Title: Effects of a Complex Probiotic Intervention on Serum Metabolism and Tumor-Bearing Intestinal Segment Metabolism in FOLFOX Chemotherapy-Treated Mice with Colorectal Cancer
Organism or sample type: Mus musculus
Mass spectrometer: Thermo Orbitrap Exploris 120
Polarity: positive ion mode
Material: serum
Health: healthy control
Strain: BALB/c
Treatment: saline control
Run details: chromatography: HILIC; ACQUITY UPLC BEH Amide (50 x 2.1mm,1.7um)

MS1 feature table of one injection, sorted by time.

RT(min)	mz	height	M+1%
3.42	566.888	4.6e5	-
3.42	583.811	4.6e5	-
3.42	612.832	4.6e5	-
3.42	687.799	4.1e5	-
3.42	754.855	4.0e5	-
3.42	650.873	3.6e5	-
3.42	930.724	3.2e5	-
3.42	435.855	3.2e5	-
3.42	756.838	2.2e5	-
3.42	900.838	2.2e5	-
3.42	488.837	2.1e5	-
3.43	462.878	2.1e6	-
3.43	528.849	1.8e6	-
3.43	265.112	1.6e6	-
3.43	400.903	1.3e6	-
3.43	76.076	1.3e6	-
3.43	318.900	9.8e5	-
3.43	568.842	8.8e5	-
3.43	954.686	8.8e5	-
3.43	634.815	7.9e5	-
3.43	932.704	5.7e5	-
3.43	262.981	5.7e5	-
3.43	718.798	5.7e5	-
3.43	740.780	5.3e5	-
3.43	506.868	5.3e5	-
3.43	656.802	4.9e5	-
3.43	144.927	4.9e5	-
3.43	590.850	4.9e5	-
3.43	802.780	4.5e5	-
3.43	696.817	4.4e5	-
3.43	667.794	4.2e5	-
3.43	824.761	3.9e5	-
3.43	625.802	3.8e5	-
3.43	910.723	3.7e5	-
3.43	499.828	3.7e5	-
3.43	672.852	3.7e5	-
3.43	826.739	3.3e5	-
3.43	296.918	3.2e5	-
3.43	729.792	3.2e5	-
3.43	674.836	3.1e5	-
3.43	751.776	3.0e5	-
3.43	758.814	3.0e5	-
3.43	561.828	2.9e5	-
3.43	650.843	2.9e5	-
3.43	122.071	2.8e5	-
3.43	462.903	2.8e5	-
3.43	252.928	2.8e5	-
3.43	645.811	2.8e5	-
3.43	208.938	2.7e5	-
3.43	180.978	2.7e5	-
3.43	764.739	2.7e5	-
3.43	813.776	2.5e5	-
3.43	771.784	2.4e5	-
3.43	815.748	2.3e5	-
3.43	603.820	2.3e5	-
3.43	709.784	2.2e5	-
3.44	552.810	1.5e6	-
3.44	530.829	1.1e6	-
3.44	614.811	1.1e6	13
3.44	402.882	9.0e5	-
3.44	636.793	8.8e5	12
3.44	658.775	5.5e5	-
3.44	102.091	5.5e5	-
3.44	804.758	5.3e5	-
3.44	125.021	4.1e5	-
3.44	780.802	3.6e5	-
3.44	749.803	2.9e5	-
3.44	875.776	2.7e5	-
3.44	791.793	2.1e5	-
3.44	253.924	1.8e5	-
3.44	247.004	1.7e5	-
3.45	424.865	1.5e6	-
3.45	486.839	1.4e6	-
3.45	676.811	1.2e6	13
3.45	570.847	1.1e6	10
3.45	508.847	1.1e6	9
3.45	592.829	1.1e6	-
3.45	654.830	1.0e6	17
3.45	698.795	9.2e5	13
3.45	486.864	8.2e5	-
3.45	163.110	7.5e5	-
3.45	782.775	6.9e5	16
3.45	906.774	6.9e5	25
3.45	822.791	6.5e5	22
3.45	632.848	5.4e5	18
3.45	990.759	5.3e5	29
3.45	884.788	5.2e5	-
3.45	720.775	5.0e5	-
3.45	760.793	4.9e5	-
3.45	928.754	4.8e5	29
3.45	1052.760	3.9e5	29
3.45	1074.743	3.9e5	26
3.45	266.098	3.8e5	-
3.45	800.809	3.8e5	-
3.45	592.803	3.6e5	-
3.45	864.786	3.5e5	-
3.45	548.866	3.2e5	-
3.45	833.784	3.1e5	-
3.45	1136.742	2.9e5	-
3.45	886.764	2.9e5	-
3.45	707.812	2.7e5	-
3.45	948.767	2.4e5	-
3.45	811.803	2.4e5	-
3.45	917.768	2.1e5	-
3.45	1043.740	2.1e5	-
3.45	727.822	2.0e5	-
3.45	526.884	2.0e5	-
3.45	1096.723	2.0e5	-
3.45	85.028	1.9e5	-
3.45	630.868	1.7e5	-
3.45	160.133	1.7e5	-
3.45	1054.731	1.6e5	-
3.45	302.974	1.6e5	-
3.45	882.813	1.6e5	-
3.45	1127.724	1.5e5	-
3.45	1116.733	1.4e5	-
3.45	1180.705	1.2e5	-
3.45	907.276	1.2e5	146
3.45	865.285	1.1e5	-
3.45	261.131	9.8e4	-
3.45	368.946	9.1e4	-
3.46	103.039	7.8e5	-
3.46	118.061	6.8e5	-
3.46	738.812	5.8e5	-
3.46	319.895	5.0e5	-
3.46	968.778	4.3e5	-
3.46	358.893	3.8e5	-
3.46	359.888	3.7e5	-
3.46	425.859	2.9e5	-
3.46	853.793	2.2e5	-
3.46	1158.723	2.2e5	-
3.46	1032.750	2.1e5	-
3.46	959.760	2.0e5	-
3.46	465.852	1.9e5	-
3.46	250.892	1.7e5	-
3.46	441.891	1.6e5	-
3.46	937.777	1.6e5	-
3.46	1134.764	1.6e5	-
3.46	1001.750	1.4e5	-
3.46	531.825	1.4e5	-
3.46	1085.733	1.4e5	-
3.46	717.827	1.3e5	-
3.46	834.284	1.2e5	-
3.46	949.268	1.1e5	-
3.46	305.157	1.0e5	-
3.46	1118.703	9.4e4	-
3.46	918.266	8.9e4	-
3.46	529.853	8.1e4	-
3.48	203.139	3.6e5	-
3.48	290.884	2.1e5	-
3.48	356.856	1.7e5	-
3.48	584.473	8.1e4	-
3.48	571.816	7.2e4	-
3.48	462.821	7.1e4	-
3.48	658.511	5.9e4	-
3.49	396.849	9.2e4	-
3.49	347.150	6.8e4	-
3.50	125.082	1.4e5	-
3.50	198.124	1.4e5	-
3.50	204.134	7.2e4	-
3.50	78.956	6.6e4	-
3.51	116.082	3.0e6	5
3.51	144.102	2.2e6	-
3.51	288.075	1.6e6	-
3.51	99.055	1.2e6	-
3.51	130.097	1.1e6	6
3.51	310.057	9.7e5	-
3.51	332.039	7.2e5	-
3.51	120.102	6.6e5	-
3.51	270.064	4.0e5	-
3.51	255.098	1.6e5	-
3.51	330.191	1.4e5	-
3.51	123.055	1.0e5	-
3.51	188.128	7.4e4	-
3.51	109.076	6.6e4	-
3.52	70.065	4.6e5	-
3.52	143.082	2.7e5	-
3.52	197.090	2.4e5	-
3.52	99.092	1.5e5	-
3.52	75.055	1.5e5	-
3.52	246.134	1.4e5	-
3.52	273.181	1.3e5	-
3.52	203.053	1.3e5	-
3.52	190.097	1.2e5	-
3.52	344.207	1.1e5	-
3.52	187.108	7.8e4	-
3.52	132.083	6.8e4	-
3.54	129.066	2.3e6	-
3.54	365.106	8.9e5	-
3.54	175.108	4.8e5	7
3.54	111.055	3.3e5	-
3.54	71.060	1.9e5	-
3.54	261.144	1.3e5	-
3.54	199.119	1.2e5	-
3.54	157.097	6.1e4	-
3.55	173.071	1.6e5	-
3.56	156.102	3.9e5	-
3.56	143.118	3.4e5	-
3.56	190.144	3.3e5	-
3.56	367.144	3.1e5	-
3.56	132.066	3.0e5	-
3.56	278.076	2.6e5	-
3.56	143.093	2.3e5	-
3.56	85.076	1.4e5	-
3.56	124.087	9.8e4	-
3.56	139.061	8.9e4	-
3.56	89.071	8.3e4	-
3.58	256.094	8.7e5	9
3.58	281.150	8.4e5	14
3.58	181.029	2.1e5	-
3.58	127.098	1.9e5	-
3.58	231.145	1.8e5	-
3.58	173.103	1.7e5	-
3.58	158.013	1.6e5	-
3.58	197.103	1.5e5	-
3.58	406.132	1.2e5	-
3.58	180.102	8.6e4	-
3.58	151.062	6.1e4	-
3.59	165.051	1.5e5	-
3.59	429.211	1.3e5	-
3.59	194.102	1.2e5	-
3.59	103.050	1.1e5	-
3.59	81.045	1.0e5	-
3.59	316.188	7.6e4	-
3.60	263.077	2.7e6	-
3.60	160.108	1.5e6	-
3.60	117.066	7.3e5	-
3.60	122.076	6.3e5	-
3.60	170.025	2.8e5	-
3.60	204.003	2.4e5	-
3.60	120.011	2.2e5	-
3.60	121.079	2.1e5	-
3.60	250.178	2.0e5	-
3.60	188.082	1.8e5	-
3.60	74.006	1.6e5	-
3.60	215.139	1.4e5	-
3.60	192.102	1.2e5	-
3.60	188.176	1.2e5	-
3.60	197.140	1.1e5	-
3.60	200.103	7.9e4	-
3.60	164.029	7.9e4	-
3.60	290.269	7.8e4	-
3.60	198.113	7.5e4	-
3.60	158.165	6.3e4	-
3.60	136.062	6.2e4	-
3.60	174.128	5.9e4	-
3.62	83.060	1.1e6	-
3.62	74.096	8.9e5	6
3.62	95.060	5.1e5	-
3.62	279.051	5.0e5	-
3.62	88.022	2.9e5	-
3.62	102.066	2.0e5	-
3.62	185.999	1.2e5	-
3.62	141.077	1.0e5	-
3.62	114.077	8.7e4	-
3.62	155.045	8.7e4	-
3.62	279.093	7.0e4	-
3.62	200.023	6.9e4	-
3.62	141.066	6.4e4	-
3.62	331.932	6.0e4	-
3.62	139.123	5.9e4	-
3.62	170.129	5.9e4	-
3.63	92.098	2.4e6	-
3.63	104.071	8.0e5	-
3.63	330.191	3.4e5	-
3.63	86.060	2.5e5	-
3.63	87.044	2.2e5	-
3.63	109.102	1.7e5	-
3.63	76.039	1.3e5	-
3.63	152.071	1.1e5	-
3.63	214.112	1.0e5	-
3.64	93.082	2.8e6	-
3.64	120.066	1.5e6	-
3.64	174.087	1.2e6	7
3.64	276.156	5.7e5	-
3.64	203.114	4.3e5	-
3.64	216.134	2.6e5	-
3.64	128.082	1.8e5	-
3.64	73.059	1.5e5	-
3.64	209.128	1.1e5	-
3.65	241.155	2.0e6	12
3.65	84.044	1.5e6	-
3.65	283.084	1.4e6	8
3.65	244.075	9.3e5	-
3.65	261.102	5.4e5	-
3.65	231.170	4.4e5	-
3.65	281.150	4.2e5	-
3.65	220.106	4.0e5	-
3.65	145.108	2.8e5	-
3.65	299.058	2.7e5	-
3.65	189.123	2.0e5	-
3.65	236.080	1.5e5	-
3.65	157.061	1.1e5	-
3.65	131.081	1.0e5	-
3.65	217.155	9.9e4	-
3.65	145.097	8.9e4	-
3.67	318.191	2.8e6	16
3.67	166.053	6.4e5	5
3.67	184.133	2.7e5	-
3.67	228.196	1.3e5	-
3.67	132.113	1.3e5	-
3.67	115.087	1.2e5	-
3.67	106.086	1.1e5	-
3.67	165.066	8.9e4	-
3.67	158.154	8.0e4	-
3.67	202.180	7.7e4	-
3.67	100.112	7.6e4	-
3.67	163.050	7.6e4	-
3.67	338.342	6.5e4	-
3.67	358.979	6.2e4	-
3.68	102.055	4.3e5	-
3.68	122.081	1.9e5	-
3.68	171.113	1.8e5	-
3.68	166.086	1.5e5	-
3.68	98.071	1.3e5	-
3.68	276.196	1.2e5	-
3.68	295.025	1.1e5	-
3.68	266.173	1.0e5	-
3.68	257.161	1.0e5	-
3.68	96.056	7.5e4	-
3.68	121.069	7.2e4	-
3.68	400.990	7.2e4	-
3.68	288.253	6.1e4	-
3.68	98.060	6.1e4	-
3.68	145.061	5.9e4	-
3.68	176.116	5.8e4	-
3.69	262.129	5.2e5	-
3.69	297.145	4.6e5	-
3.69	188.035	1.8e5	-
3.69	318.987	1.2e5	-
3.69	186.149	1.2e5	-
3.69	379.008	1.1e5	-
3.71	84.044	2.6e6	4
3.71	176.128	1.9e6	-
3.71	191.040	1.4e6	-
3.71	156.077	6.8e5	6
3.71	185.032	6.7e5	-
3.71	101.071	6.3e5	-
3.71	151.048	3.7e5	-
3.71	359.125	3.6e5	-
3.71	152.032	3.4e5	-
3.71	174.149	3.2e5	-
3.71	359.092	2.9e5	-
3.71	182.081	2.8e5	-
3.71	148.074	2.3e5	-
3.71	253.015	2.3e5	-
3.71	430.162	1.6e5	-
3.71	133.097	1.4e5	-
3.71	203.150	1.2e5	-
3.71	134.081	1.0e5	-
3.71	288.087	1.0e5	-
3.71	188.103	9.6e4	-
3.71	281.048	9.6e4	-
3.71	207.014	9.4e4	-
3.71	91.050	9.4e4	-
3.71	381.073	8.2e4	-
3.71	298.000	8.1e4	-
3.71	229.118	7.2e4	-
3.71	96.044	6.3e4	-
3.71	337.143	6.1e4	-
3.71	120.081	5.8e4	-
3.71	402.099	5.8e4	-
3.72	104.107	5.3e5	-
3.72	140.002	4.1e5	-
3.72	190.119	3.2e5	-
3.72	214.107	2.9e5	-
3.72	213.022	1.6e5	-
3.72	137.107	9.3e4	-
3.72	317.179	9.2e4	-
3.72	365.106	9.0e4	-
3.72	125.107	8.5e4	-
3.72	168.077	6.3e4	-
3.73	448.143	2.9e6	17
3.73	132.102	1.3e6	-
3.73	118.086	9.8e5	-
3.73	360.202	4.4e5	-
3.73	172.133	1.6e5	-
3.74	492.669	6.6e5	-
3.74	101.060	5.2e5	-
3.74	464.117	2.7e5	-
3.74	302.073	1.4e5	-
3.74	612.184	1.0e5	-
3.74	142.035	9.7e4	-
3.76	262.103	3.2e6	-
3.76	284.107	2.8e6	14
3.76	705.246	2.2e6	27
3.76	622.173	1.8e6	27
3.76	125.000	1.4e6	-
3.76	579.683	8.4e5	59
3.76	261.605	8.0e5	-
3.76	619.197	6.9e5	-
3.76	559.178	6.6e5	-
3.76	240.099	5.5e5	-
3.76	124.997	4.8e5	-
3.76	86.095	4.1e5	-
3.76	71.072	3.7e5	-
3.76	383.069	3.6e5	-
3.76	408.643	3.3e5	-
3.76	98.985	3.2e5	-
3.76	98.982	2.7e5	-
